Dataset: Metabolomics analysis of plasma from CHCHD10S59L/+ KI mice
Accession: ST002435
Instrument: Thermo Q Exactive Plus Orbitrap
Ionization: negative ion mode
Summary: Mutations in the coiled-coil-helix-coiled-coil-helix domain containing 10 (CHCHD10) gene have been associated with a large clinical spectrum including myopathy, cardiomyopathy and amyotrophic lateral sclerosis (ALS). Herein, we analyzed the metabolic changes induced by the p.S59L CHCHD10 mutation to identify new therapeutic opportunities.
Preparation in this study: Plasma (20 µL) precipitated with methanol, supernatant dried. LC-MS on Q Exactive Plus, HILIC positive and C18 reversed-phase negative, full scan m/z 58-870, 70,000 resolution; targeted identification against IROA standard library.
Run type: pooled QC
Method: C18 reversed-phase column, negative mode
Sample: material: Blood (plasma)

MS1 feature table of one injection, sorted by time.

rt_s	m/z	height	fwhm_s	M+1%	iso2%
567	210.150	1.1e6	3	15	-
567	322.128	4.4e5	3	18	-
567	118.926	3.3e5	2	-	-
568	433.256	4.4e5	5	20	-
568	229.108	2.6e5	4	14	-
568	119.034	5.5e5	7	-	-
568	268.156	2.2e5	3	-	-
568	365.086	3.7e5	3	17	-
568	311.112	1.7e5	4	-	-
568	273.089	1.5e5	7	-	-
569	231.087	4.6e5	4	11	-
570	230.082	2.1e5	3	-	-
570	329.123	3.9e5	4	15	-
571	221.082	4.3e5	4	13	-
571	373.235	3.1e5	5	28	-
571	211.097	2.9e5	18	-	-
571	324.182	1.6e5	4	-	-
571	213.964	8.4e5	15	-	-
571	299.162	7.8e5	4	19	-
572	207.043	1.7e5	4	-	-
572	248.961	8.8e5	37	-	-
572	378.919	3.2e5	36	-	-
572	254.101	2.6e5	1	-	-
572	187.941	2.0e5	6	-	-
572	323.198	1.7e5	3	-	-
572	384.936	1.6e5	28	-	-
572	187.116	1.6e5	2	-	-
573	118.926	3.3e5	3	-	-
573	92.025	1.7e5	2	-	-
573	339.229	2.0e5	3	-	-
573	471.181	7.7e5	3	28	-
573	375.206	6.3e5	3	20	37
573	175.959	2.6e5	46	-	-
573	244.155	1.6e5	2	-	-
574	571.234	1.0e6	3	29	-
574	257.101	5.8e5	4	13	-
574	453.223	3.0e5	3	26	-
574	246.887	1.7e5	39	-	-
574	92.025	2.8e5	2	-	-
574	311.112	2.4e5	4	-	-
574	428.943	2.9e5	5	-	-
574	168.102	2.3e5	4	-	-
574	166.924	1.7e5	44	-	-
574	159.102	5.0e5	4	-	-
574	108.020	1.8e5	5	-	-
575	366.972	7.1e5	5	12	-
575	360.955	5.3e5	6	-	-
575	110.975	3.4e5	7	-	-
575	434.960	2.7e5	5	-	-
575	92.025	2.9e5	4	-	-
575	245.103	2.0e5	6	-	-
575	171.982	1.7e5	6	-	-
575	484.984	3.2e5	4	25	-
575	244.127	2.4e5	5	-	-
575	225.113	2.6e5	4	-	-
575	234.077	2.5e5	8	-	-
575	288.956	2.4e5	5	-	-
576	370.915	2.0e5	5	-	-
576	254.067	4.4e5	4	12	-
576	268.156	6.6e5	3	-	-
576	118.926	3.4e5	2	-	-
576	244.028	3.0e5	9	-	-
577	242.944	1.1e6	44	-	-
577	190.928	2.7e5	60	-	-
577	207.066	3.2e5	3	15	-
577	245.140	4.7e5	7	-	-
577	193.050	4.2e5	3	13	-
577	255.085	3.4e5	3	-	-
577	118.926	3.2e5	1	-	-
577	464.244	1.6e5	3	-	-
578	373.235	9.8e5	3	19	-
578	143.107	6.5e5	4	10	-
578	310.932	4.8e5	37	-	-
579	180.972	6.2e5	45	-	-
579	316.948	4.0e5	29	-	-
579	486.212	2.7e5	3	23	-
580	311.162	3.1e5	5	-	-
580	197.118	1.6e5	5	-	-
581	253.106	3.2e5	3	-	-
581	557.218	3.1e5	3	-	-
581	258.171	2.0e5	3	-	-
581	388.209	1.6e5	3	-	-
581	118.926	3.8e5	6	-	-
581	293.041	2.4e5	6	-	-
581	381.240	1.5e5	4	-	-
581	420.170	1.1e6	3	16	-
581	309.005	9.5e5	5	-	-
581	414.153	4.0e5	2	-	-
581	348.998	4.0e5	5	-	-
581	442.152	3.6e5	3	-	-
581	324.055	3.5e5	4	-	-
581	272.054	3.5e5	5	-	-
581	313.177	2.9e5	3	-	-
581	453.105	1.9e5	3	-	-
581	513.319	1.9e5	2	-	-
581	141.091	1.9e5	8	-	-
581	229.108	1.7e5	4	-	-
582	361.190	7.7e5	3	23	36
582	287.023	5.0e5	4	-	-
582	431.122	2.6e5	2	-	-
582	256.119	2.3e5	4	-	-
582	496.102	2.1e5	4	-	-
582	509.137	2.0e5	4	-	-
582	451.104	1.7e5	3	-	-
582	223.074	1.6e5	2	-	-
582	225.053	9.8e5	5	11	-
582	169.086	5.8e5	4	-	-
582	123.080	3.4e5	3	-	-
582	343.188	2.9e5	10	-	-
582	651.236	2.5e5	2	-	-
582	153.091	1.6e5	4	-	-
582	667.202	1.6e5	3	-	-
582	342.981	1.6e5	2	-	-
582	357.011	1.6e5	5	-	-
582	428.114	9.6e5	3	28	-
582	318.041	6.4e5	5	-	-
582	267.039	4.5e5	6	-	-
582	454.239	4.2e5	3	23	-
582	160.040	3.8e5	3	-	-
582	245.056	3.3e5	4	-	-
582	304.026	2.9e5	5	-	-
582	329.161	2.7e5	4	-	-
582	232.127	2.4e5	4	-	-
582	645.219	2.3e5	3	-	-
582	638.201	2.1e5	3	-	-
582	439.207	2.1e5	3	-	-
582	660.183	2.0e5	2	68	-
582	325.214	2.0e5	4	-	-
582	612.824	1.7e5	3	-	-
582	673.218	1.7e5	2	-	-
582	310.007	1.6e5	5	-	-
583	201.113	2.0e5	4	-	-
583	503.120	1.9e5	5	-	-
583	386.029	1.6e5	6	-	-
583	355.011	1.6e5	3	-	-
583	113.925	9.1e5	67	-	-
583	119.034	5.1e5	90	-	-
583	289.023	3.7e5	4	-	-
583	61.987	3.6e5	52	-	-
583	407.025	3.4e5	7	-	-
583	269.140	2.4e5	6	-	-
583	413.042	2.4e5	8	-	-
583	328.026	2.3e5	2	30	-
583	292.117	1.6e5	4	-	-
583	332.021	1.1e6	5	13	-
583	213.113	4.5e5	3	-	-
583	255.073	3.5e5	4	-	-
583	340.041	2.1e5	4	-	-
583	375.203	1.5e5	4	-	-
583	278.071	5.6e5	6	-	-
583	361.151	3.3e5	4	-	-
583	400.008	2.1e5	5	-	-
583	97.065	2.0e5	3	-	-
583	387.203	2.0e5	3	-	-
584	345.055	1.0e6	7	-	-
584	111.019	2.6e5	54	-	-
584	269.036	1.8e5	4	-	-
584	295.167	1.8e5	3	-	-
584	318.204	3.6e5	4	21	-
585	107.049	3.6e5	3	-	-
585	299.162	3.4e5	9	-	-
585	179.034	1.9e5	5	-	-
585	258.135	8.2e5	3	13	-
585	118.926	3.6e5	2	-	-
586	189.002	6.1e5	6	9	-
586	87.007	3.5e5	126	-	-
586	271.130	2.4e5	10	-	-
586	100.932	1.7e5	1	-	-
586	129.018	1.7e5	41	-	-
586	144.923	1.1e6	6	-	-
586	254.995	5.1e5	6	-	-
587	353.209	5.6e5	3	-	-
587	254.101	1.8e5	5	-	-
587	188.010	9.0e5	7	-	-
587	107.049	3.3e5	4	-	-
587	226.145	2.3e5	3	-	-
587	314.198	1.8e5	4	-	-
588	118.926	3.0e5	1	-	-
588	213.074	2.7e5	9	-	-
588	277.106	1.9e5	3	-	-
588	255.124	9.8e5	5	16	-
588	307.078	3.2e5	5	17	-
588	146.089	1.7e5	7	-	-
588	239.903	1.7e5	33	-	-
589	162.055	3.2e5	4	-	-
589	165.978	2.5e5	16	-	-
589	189.113	2.4e5	5	-	-
589	259.119	6.9e5	4	18	-
589	203.128	6.6e5	4	-	-
589	271.117	6.1e5	4	14	-
589	118.926	3.4e5	3	-	-
589	301.061	2.8e5	4	-	-
589	339.104	2.2e5	4	24	-
589	109.028	2.5e5	12	-	-
590	114.933	6.3e5	29	-	-
590	373.190	6.2e5	3	22	32
590	525.228	3.7e5	2	23	-
590	451.208	2.5e5	3	31	-
590	295.167	4.5e5	3	21	-
590	400.209	2.4e5	3	-	-
